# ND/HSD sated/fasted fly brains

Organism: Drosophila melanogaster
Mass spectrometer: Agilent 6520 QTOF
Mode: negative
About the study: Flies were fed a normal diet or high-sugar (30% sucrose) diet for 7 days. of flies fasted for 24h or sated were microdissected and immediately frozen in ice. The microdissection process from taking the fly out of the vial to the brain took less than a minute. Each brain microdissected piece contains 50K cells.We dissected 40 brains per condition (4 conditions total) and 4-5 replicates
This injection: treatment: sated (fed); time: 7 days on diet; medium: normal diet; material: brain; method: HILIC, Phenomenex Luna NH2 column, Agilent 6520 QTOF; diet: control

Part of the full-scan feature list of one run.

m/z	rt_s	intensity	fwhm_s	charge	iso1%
452.137	493	1.7e3	60	-	-
180.036	493	1.7e3	11	-	-
522.147	493	1.4e3	11	-	-
128.033	494	1.3e3	40	-	-
177.039	494	1.0e3	26	-	-
374.132	494	8.0e2	18	-	-
300.109	494	7.7e2	8	-	-
210.922	495	1.1e3	12	-	-
208.070	496	1.7e3	139	-	-
468.111	496	8.5e2	28	-	-
387.116	496	7.8e2	17	-	-
212.074	496	7.7e2	27	-	-
281.248	497	1.2e3	66	-	-
206.007	498	2.5e3	70	-	-
483.130	498	7.8e2	15	-	-
285.095	499	2.4e3	24	-	-
215.034	501	2.7e3	57	-	-
174.955	501	1.9e3	62	-	-
154.049	501	9.7e2	27	-	-
193.053	502	1.6e3	110	-	-
199.070	502	1.1e3	29	-	-
259.076	502	7.7e2	18	-	-
209.068	502	7.7e2	26	-	-
155.946	503	1.6e3	80	-	-
743.540	503	9.8e2	75	-	-
258.920	504	1.6e3	88	-	-
171.011	504	1.3e3	10	-	-
152.933	504	7.4e2	7	-	-
88.041	505	1.6e3	33	-	-
513.136	505	7.5e2	15	1	47
199.072	506	1.0e3	17	-	-
283.989	506	8.3e2	12	-	-
256.233	506	7.4e2	20	-	-
170.042	507	1.3e3	42	-	-
135.970	507	9.4e2	20	-	-
293.175	507	7.9e2	15	-	-
289.064	507	7.6e2	8	-	-
126.905	507	7.4e2	11	-	-
549.128	508	1.4e3	10	-	-
98.952	508	1.1e3	47	-	-
217.030	508	9.5e2	28	-	-
300.114	508	7.8e2	24	-	-
221.982	508	7.3e2	36	-	-
135.031	509	1.9e3	44	-	-
478.158	509	8.3e2	16	-	-
116.962	510	2.8e3	75	-	-
173.956	510	2.4e3	79	-	-
325.021	510	1.0e3	10	-	-
177.038	510	1.0e3	14	-	-
958.968	510	7.6e2	28	-	-
268.080	511	1.1e3	10	-	-
716.524	511	8.3e2	58	-	-
272.171	512	1.0e3	30	-	-
254.903	512	9.1e2	29	-	-
337.212	512	8.5e2	11	-	-
303.050	513	1.3e3	40	-	-
983.996	513	1.2e3	58	-	-
263.048	513	8.2e2	13	-	-
744.549	513	7.9e2	78	-	-
292.892	513	7.2e2	9	-	-
336.897	514	1.3e3	40	-	-
283.986	514	9.8e2	32	-	-
727.552	514	7.3e2	6	-	-
1030.020	514	7.2e2	10	-	-
156.948	515	1.4e3	65	-	-
134.973	516	1.2e3	61	-	-
176.928	517	1.1e3	58	-	-
165.979	517	8.4e2	12	-	-
364.097	517	7.9e2	8	-	-
279.233	517	7.2e2	22	-	-
210.920	519	1.9e3	19	-	-
232.028	519	8.6e2	19	-	-
94.981	520	8.6e2	36	-	-
149.047	520	8.4e2	7	-	-
233.046	521	1.3e3	14	-	-
285.045	521	9.8e2	19	-	-
194.939	522	2.3e3	68	-	-
192.902	522	1.5e3	24	-	-
625.334	522	7.6e2	13	-	-
152.933	522	7.6e2	15	-	-
253.020	522	7.3e2	14	-	-
133.993	523	8.8e2	10	-	-
503.159	523	7.5e2	8	-	-
275.105	523	7.3e2	23	-	-
1034.990	524	1.0e3	18	-	-
380.081	525	1.2e3	8	-	-
285.098	526	2.0e3	53	-	-
233.043	527	1.1e3	28	-	-
272.170	527	1.0e3	17	-	-
112.983	527	8.2e2	23	-	-
208.934	528	2.4e3	51	-	-
286.911	528	1.2e3	29	-	-
235.181	528	9.9e2	23	-	-
452.132	528	8.3e2	7	-	-
539.137	529	1.4e3	37	1	25
115.066	529	1.2e3	5	-	-
150.936	529	1.0e3	23	-	-
451.120	529	9.0e2	9	-	-
233.922	529	8.2e2	22	-	-
336.899	531	1.4e3	11	-	-
